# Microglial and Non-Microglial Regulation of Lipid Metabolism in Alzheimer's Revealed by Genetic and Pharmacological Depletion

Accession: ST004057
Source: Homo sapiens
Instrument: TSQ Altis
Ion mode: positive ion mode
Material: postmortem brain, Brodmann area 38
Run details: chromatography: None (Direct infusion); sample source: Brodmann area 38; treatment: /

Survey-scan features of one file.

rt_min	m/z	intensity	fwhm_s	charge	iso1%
0.35	462.2	2.0e5	3	-	-
0.35	288.3	1.9e5	3	-	-
0.35	330.1	1.5e5	3	-	-
0.36	279.1	5.3e7	3	1	11
0.36	223.0	1.7e6	3	1	23
0.36	225.0	1.5e6	2	1	24
0.36	402.2	1.1e6	3	1	9
0.36	400.3	7.7e5	6	-	-
0.36	449.2	7.6e5	3	1	23
0.36	401.2	7.1e5	3	-	-
0.36	311.1	5.7e5	3	1	13
0.36	278.1	5.3e5	2	-	-
0.36	494.2	3.8e5	3	1	11
0.36	323.2	3.8e5	4	1	15
0.36	521.3	3.8e5	6	-	-
0.36	343.1	3.5e5	3	-	-
0.36	575.0	3.3e5	6	-	-
0.36	222.1	2.8e5	2	-	-
0.36	310.2	2.5e5	3	-	-
0.36	576.2	2.5e5	3	-	-
0.36	541.4	1.9e5	3	-	-
0.36	505.2	1.8e5	2	-	-
0.36	493.4	1.8e5	4	-	-
0.36	575.5	1.8e5	4	-	-
0.36	342.3	1.5e5	3	-	-
0.37	379.2	1.1e6	3	1	11
0.37	338.1	8.8e5	4	-	-
0.37	411.2	8.1e5	4	1	20
0.37	265.1	6.6e5	3	-	-
0.37	523.3	6.4e5	3	-	-
0.37	221.1	5.8e5	3	-	-
0.37	220.1	5.6e5	3	-	-
0.37	202.0	4.8e5	3	-	-
0.37	361.2	4.5e5	3	1	20
0.37	277.1	4.1e5	8	-	-
0.37	319.1	4.0e5	4	-	-
0.37	339.1	3.8e5	3	-	-
0.37	524.2	3.6e5	6	-	-
0.37	554.1	3.4e5	3	-	-
0.37	554.7	3.3e5	3	1	35
0.37	465.2	3.0e5	3	-	-
0.37	572.3	1.9e5	4	1	32
0.37	320.1	1.7e5	3	-	-
0.37	490.5	1.4e5	4	-	-
0.37	492.1	1.1e5	5	-	-
0.37	425.4	1.0e5	6	-	-
0.39	206.0	1.1e6	2	-	-
0.39	227.0	8.3e5	3	1	21
0.39	293.1	7.0e5	3	-	-
0.39	483.3	5.6e5	5	-	-
0.39	382.1	4.8e5	3	1	39
0.39	372.2	4.5e5	3	-	-
0.39	275.1	4.0e5	4	-	-
0.39	292.2	3.8e5	3	-	-
0.39	484.2	3.3e5	2	1	31
0.39	456.2	2.8e5	3	1	43
0.39	583.3	2.6e5	3	1	48
0.39	435.4	2.2e5	5	1	15
0.39	557.2	2.1e5	4	1	34
0.39	405.1	2.1e5	4	-	-
0.39	574.5	2.0e5	4	-	-
0.39	419.1	2.0e5	3	-	-
0.39	509.4	1.9e5	2	-	-
0.39	573.9	1.9e5	5	-	-
0.39	373.1	1.9e5	5	1	32
0.39	356.3	1.8e5	4	-	-
0.39	542.3	1.7e5	3	-	-
0.39	535.4	1.5e5	5	-	-
0.40	299.2	1.5e6	3	1	22
0.40	510.2	1.4e6	4	1	34
0.40	335.1	1.3e6	2	1	31
0.40	235.1	1.2e6	3	1	8
0.40	518.3	9.5e5	3	-	-
0.40	519.3	7.0e5	3	1	41
0.40	581.3	6.9e5	4	1	39
0.40	369.2	5.6e5	3	1	14
0.40	242.0	4.4e5	3	-	-
0.40	253.1	4.2e5	3	-	-
0.40	426.3	4.0e5	3	-	-
0.40	350.1	3.9e5	3	-	-
0.40	464.2	3.7e5	3	-	-
0.40	513.0	2.8e5	5	-	-
0.40	351.1	2.1e5	4	-	-
0.40	513.7	1.6e5	3	-	-
0.40	515.3	1.4e5	5	-	-
0.40	514.5	9.9e4	3	-	-
0.41	233.0	2.6e6	3	-	-
0.41	301.1	1.5e6	6	1	23
0.41	234.0	1.2e6	3	-	-
0.41	357.0	6.9e5	4	1	12
0.41	327.2	5.4e5	7	-	-
0.41	386.2	4.7e5	4	1	8
0.41	274.1	4.5e5	3	-	-
0.41	502.3	4.1e5	6	1	31
0.41	399.3	3.7e5	3	-	-
0.41	536.3	3.1e5	4	-	-
0.41	474.2	2.9e5	4	1	23
0.41	328.2	2.6e5	3	-	-
0.41	452.3	2.4e5	5	-	-
0.41	571.0	1.7e5	6	-	-
0.41	238.1	1.7e5	3	-	-
0.43	284.0	3.6e6	4	-	-
0.43	204.0	3.4e6	3	-	-
0.43	239.0	2.2e6	3	1	6
0.43	201.0	1.7e6	3	-	-
0.43	409.2	1.6e6	3	1	24
0.43	580.3	9.1e5	5	-	-
0.43	283.1	8.6e5	3	-	-
0.43	421.2	5.0e5	3	1	11
0.43	375.1	4.5e5	2	1	14
0.43	563.4	4.3e5	4	-	-
0.43	374.3	3.9e5	4	-	-
0.43	440.2	3.7e5	3	-	-
0.43	516.3	3.4e5	3	1	23
0.43	597.5	2.4e5	4	-	-
0.43	465.3	2.2e5	3	-	-
0.43	579.4	2.1e5	3	-	-
0.43	598.3	1.8e5	3	-	-
0.43	466.2	1.8e5	4	1	34
0.43	462.3	1.5e5	6	-	-
0.43	534.1	1.5e5	4	-	-
0.43	517.1	1.5e5	6	-	-
0.43	334.2	1.3e5	4	-	-
0.43	200.3	1.2e5	3	-	-
0.44	590.2	1.3e6	4	1	23
0.44	382.2	1.1e6	2	-	-
0.44	589.4	7.2e5	3	-	-
0.44	463.2	5.1e5	2	-	-
0.44	427.2	3.8e5	7	1	17
0.44	220.1	3.3e5	3	-	-
0.44	247.1	3.2e5	6	-	-
0.44	309.1	2.7e5	3	-	-
0.44	345.1	2.3e5	3	1	19
0.44	554.4	1.9e5	3	-	-
0.44	308.1	1.8e5	3	-	-
0.44	462.6	1.8e5	5	-	-
0.44	406.0	1.7e5	3	-	-
0.44	593.0	9.9e4	7	-	-
0.45	423.2	1.0e6	5	-	-
0.45	487.3	8.8e5	5	-	-
0.45	293.1	8.3e5	3	-	-
0.45	249.1	7.0e5	3	-	-
0.45	488.3	5.8e5	5	-	-
0.45	326.3	5.8e5	4	-	-
0.45	402.2	4.7e5	4	-	-
0.45	232.0	4.5e5	3	-	-
0.45	551.4	4.0e5	3	-	-
0.45	231.1	3.9e5	3	-	-
0.45	552.3	3.8e5	3	-	-
0.45	343.2	3.7e5	3	1	23
0.45	381.3	3.2e5	3	-	-
0.45	453.2	3.1e5	5	1	14
0.45	429.2	2.6e5	4	-	-
0.45	325.3	2.2e5	3	-	-
0.45	490.3	2.0e5	6	-	-
0.45	292.3	1.8e5	3	-	-
0.45	452.7	1.2e5	7	-	-
0.45	514.5	1.1e5	5	-	-
0.47	383.3	8.4e5	4	-	-
0.47	518.3	8.2e5	3	-	-
0.47	399.2	7.0e5	3	1	41
0.47	385.2	6.5e5	4	-	-
0.47	384.1	5.1e5	2	-	-
0.47	207.1	5.0e5	3	-	-
0.47	255.2	4.9e5	3	-	-
0.47	573.1	3.7e5	3	-	-
0.47	260.2	3.7e5	2	-	-
0.47	291.1	3.4e5	3	-	-
0.47	448.2	3.1e5	3	1	28
0.47	387.2	3.0e5	6	-	-
0.47	545.0	2.7e5	7	-	-
0.47	256.1	2.6e5	5	-	-
0.47	322.1	2.5e5	3	-	-
0.47	572.3	2.3e5	5	-	-
0.47	442.0	2.1e5	4	-	-
0.47	388.2	1.7e5	4	-	-
0.47	540.3	1.7e5	7	-	-
0.47	208.0	1.5e5	3	-	-
0.47	323.1	1.4e5	3	-	-
0.48	264.1	2.3e6	5	1	31
0.48	305.1	1.5e6	3	-	-
0.48	281.1	1.3e6	3	-	-
0.48	211.0	1.2e6	2	1	26
0.48	379.2	1.0e6	3	-	-
0.48	530.2	6.3e5	4	1	26
0.48	459.3	5.5e5	3	-	-
0.48	378.3	5.2e5	5	-	-
0.48	348.1	4.8e5	3	-	-
0.48	525.3	4.7e5	3	-	-
0.48	347.3	4.2e5	3	-	-
0.48	568.4	3.6e5	3	1	59
0.48	521.2	3.1e5	6	1	53
0.48	450.3	1.9e5	5	1	45
0.48	296.0	1.9e5	3	-	-
0.48	431.2	1.8e5	2	-	-
0.48	297.1	1.3e5	3	-	-
0.49	332.3	1.8e6	3	1	26
0.49	267.0	1.1e6	3	-	-
0.49	241.0	9.7e5	3	-	-
0.49	491.3	8.1e5	3	1	43
